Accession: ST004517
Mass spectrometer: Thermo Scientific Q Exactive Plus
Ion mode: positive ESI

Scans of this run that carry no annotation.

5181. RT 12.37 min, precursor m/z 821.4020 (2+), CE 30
133.0858|72
149.0234|62
177.1121|29
184.0443|13
193.0495|79
206.0576|37
237.0759|28
280.0653|13
302.0786|100
302.5803|27
385.0920|23
429.1184|13
577.1337|30
621.1604|45
665.1859|17
812.8904|19
813.3917|16
821.4020|25

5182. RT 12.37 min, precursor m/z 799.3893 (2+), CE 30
110.0362|24
133.0858|71
149.0234|80
177.1120|27
184.0442|15
193.0495|100
206.0575|44
237.0758|40
280.0653|15
302.0786|99
302.5804|26
385.0917|31
429.1179|17
577.1343|34
621.1602|48
665.1866|19
790.8767|15
799.3881|22

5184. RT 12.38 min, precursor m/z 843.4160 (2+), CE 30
133.0859|58
149.0234|50
177.1122|21
184.0443|11
193.0495|67
206.0575|32
237.0759|25
280.0655|11
281.1019|11
302.0787|100
302.5803|29
385.0918|17
429.1189|11
577.1339|25
621.1603|30
665.1874|14
834.9053|12
843.4147|22

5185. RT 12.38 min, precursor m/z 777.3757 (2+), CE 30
110.0362|20
133.0859|63
149.0235|53
177.1122|20
184.0443|11
193.0496|69
206.0575|37
237.0760|28
280.0655|11
302.0787|100
302.5806|29
385.0920|24
429.1182|14
577.1345|24
621.1603|35
665.1865|12
768.8643|12
777.3779|14

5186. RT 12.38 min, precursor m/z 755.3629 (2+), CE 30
110.0362|24
133.0859|62
149.0234|65
177.1122|21
184.0442|15
193.0496|91
206.0576|45
237.0759|34
280.0658|12
302.0787|100
302.5804|26
385.0918|28
429.1180|18
577.1343|26
621.1603|39
665.1865|13
737.8456|16
746.8511|13

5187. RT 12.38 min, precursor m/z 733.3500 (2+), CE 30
110.0363|27
133.0859|64
149.0235|62
177.1122|25
184.0442|16
193.0496|100
206.0576|48
237.0760|41
281.1021|13
302.0787|97
302.5804|28
385.0919|33
429.1184|18
577.1344|28
621.1605|44
665.1870|13
715.8333|22
716.3335|15

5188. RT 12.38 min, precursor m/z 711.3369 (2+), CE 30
110.0362|29
133.0859|52
149.0234|63
177.1121|16
184.0442|17
193.0496|100
206.0575|47
237.0759|39
280.0658|10
281.1017|10
302.0787|74
302.5805|19
385.0917|30
429.1183|21
577.1346|22
621.1603|31
693.8201|17
694.3198|10

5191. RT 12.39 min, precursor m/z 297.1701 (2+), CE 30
124.0756|13
125.0836|16
126.0913|44
131.0729|23
154.0757|39
154.5773|7
164.0706|7
166.0862|100
167.0898|8
172.0862|10
180.1017|82
181.1052|7
234.6283|46
235.1299|12
291.1702|7
303.1704|17
343.1653|11
344.1724|12

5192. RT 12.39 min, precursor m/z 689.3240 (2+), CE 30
110.0362|20
133.0859|48
149.0234|58
177.1121|17
184.0443|17
193.0496|100
206.0576|48
237.0759|36
280.0654|11
281.1022|10
302.0788|82
302.5804|22
385.0918|29
429.1181|17
577.1342|19
621.1600|23
671.8069|16
672.3076|10

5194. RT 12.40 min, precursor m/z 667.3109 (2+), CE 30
110.0362|24
133.0859|49
149.0234|53
177.1121|16
184.0442|16
193.0495|100
206.0575|51
237.0759|43
280.0655|10
281.1019|10
302.0786|92
302.5804|23
385.0918|34
429.1183|22
553.7751|12
577.1338|20
621.1604|23
649.7933|14

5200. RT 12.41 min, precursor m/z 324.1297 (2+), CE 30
124.0755|15
166.0861|8
180.1016|100
181.1051|9
303.0786|6
303.1701|26
304.1732|4
319.1105|11
345.0893|18
363.0998|37
364.1026|6
386.1161|7

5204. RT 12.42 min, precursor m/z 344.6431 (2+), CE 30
124.0754|12
166.0863|8
180.1016|100
181.1051|9
291.0790|5
303.0788|6
303.1701|51
304.1736|8
319.1106|12
324.1300|6
325.1299|6
363.0998|55
364.1027|8
386.1153|10

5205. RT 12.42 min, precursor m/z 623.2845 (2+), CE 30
89.0597|35
110.0361|7
133.0858|24
149.0233|28
177.1121|9
184.0440|8
193.0495|41
206.0574|28
237.0759|12
280.0653|14
302.0785|100
302.5803|26
385.0917|11
495.7013|10
509.2006|7
517.7149|12
539.7276|9
577.1335|8

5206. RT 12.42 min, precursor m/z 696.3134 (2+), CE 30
103.0389|29
110.0362|16
133.0858|35
149.0233|34
177.1120|15
184.0441|9
193.0494|52
206.0575|32
237.0757|19
280.0653|12
281.1018|6
302.0785|100
302.5802|26
385.0913|16
429.1178|10
577.1336|12
590.7438|7
621.1598|9

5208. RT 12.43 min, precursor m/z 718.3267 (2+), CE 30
101.0597|13
103.0389|33
110.0363|20
133.0859|51
149.0235|38
177.1122|20
184.0441|17
193.0496|59
206.0575|42
206.5594|10
237.0759|17
280.0653|15
302.0787|100
302.5807|26
385.0917|17
429.1184|9
577.1343|13
590.7439|9

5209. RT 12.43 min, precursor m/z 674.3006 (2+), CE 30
101.0598|11
103.0390|27
110.0362|15
133.0859|36
149.0234|30
177.1122|14
184.0443|11
193.0497|45
206.0576|34
237.0760|13
280.0656|14
302.0787|100
302.5805|24
385.0919|14
429.1179|8
546.7180|8
577.1342|9
621.1596|7

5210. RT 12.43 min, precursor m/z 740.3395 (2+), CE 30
103.0389|41
110.0363|32
133.0859|64
149.0234|58
177.1121|23
184.0444|23
193.0496|80
206.0576|57
206.5594|14
237.0759|35
280.0651|15
281.1020|13
302.0787|100
302.5806|27
385.0920|30
429.1183|15
577.1341|23
621.1624|16

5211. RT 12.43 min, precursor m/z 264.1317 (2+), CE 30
72.9376|17
90.9476|8
113.9636|100
131.9741|58
154.9901|26
159.1167|17
214.1000|14
223.1056|20
223.6066|7
225.6080|7
234.6137|32
235.1151|11
243.6192|7
246.1218|7
287.2003|7
337.2522|10
353.2476|23
355.2633|25

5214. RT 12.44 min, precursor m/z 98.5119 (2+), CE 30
55.9351|21
56.9428|34
57.9354|100
72.9376|76
79.0546|17
81.0700|48
87.0041|86
88.0045|17
90.9478|32
96.0095|20
97.0095|21
98.5119|16
108.9580|9
113.9637|65
115.9640|15
116.9719|19
131.9743|38
154.9895|9

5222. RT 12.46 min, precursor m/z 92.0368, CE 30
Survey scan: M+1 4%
50.9767|5
52.0188|48
59.9307|34
86.9412|7
89.0020|100
90.0005|11

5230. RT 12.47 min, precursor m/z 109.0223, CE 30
70.6069|100
73.9796|88
82.7337|74

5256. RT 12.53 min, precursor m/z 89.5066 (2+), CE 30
55.9350|5
72.9375|24
75.4964|4
77.9990|7
87.0041|82
96.0092|14
98.5119|22
108.9582|13
113.9636|100
115.9639|5
131.9741|58
154.9900|16

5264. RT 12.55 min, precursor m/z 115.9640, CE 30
56.2951|37
68.6291|75
68.6328|70
97.4258|100

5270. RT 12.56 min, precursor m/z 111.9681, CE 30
52.1510|31
53.7994|28
60.1889|27
60.6265|30
63.2788|26
68.3332|67
68.3372|100
81.8491|27
97.4206|59
97.4266|72

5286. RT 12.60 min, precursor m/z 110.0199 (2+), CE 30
52.2026|82
60.1756|83
88.1671|78
148.2930|87
200.0826|100

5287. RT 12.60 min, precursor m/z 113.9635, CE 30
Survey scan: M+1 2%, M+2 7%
53.6951|24
54.0674|28
68.2421|100
90.9981|26
97.4246|73
107.4273|22

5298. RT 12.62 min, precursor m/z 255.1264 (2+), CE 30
83.0857|15
95.0855|34
105.0699|16
109.1012|20
113.9637|58
131.9742|36
154.9901|16
159.1169|19
205.0953|24
214.1002|88
214.6016|20
223.1057|100
223.6072|26
225.6084|46
234.6136|60
235.1151|18
246.1216|18
337.2527|16

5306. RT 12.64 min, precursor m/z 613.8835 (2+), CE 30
87.0440|36
89.0598|100
101.0597|65
103.0388|22
110.0362|53
117.0909|66
131.0702|81
133.0858|66
149.0234|32
175.1330|32
177.1123|22
184.0445|29
193.0495|57
206.0573|57
237.0758|23
302.0783|37
385.0907|25
398.0997|40

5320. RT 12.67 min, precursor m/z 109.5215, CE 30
69.1074|55
70.6058|82
72.1215|55
72.7786|52
73.5567|60
74.3449|55
76.3763|51
95.8166|52
97.4258|100
101.0022|50
107.9484|78

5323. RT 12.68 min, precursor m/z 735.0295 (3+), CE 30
177.1119|28
184.0443|35
193.0495|85
206.0575|58
206.5592|15
221.1385|10
237.0761|31
281.1020|22
302.0788|49
302.5801|19
325.1284|14
385.0918|33
398.0999|100
398.6018|42
399.1037|12
429.1179|16
577.1334|10
621.1604|10
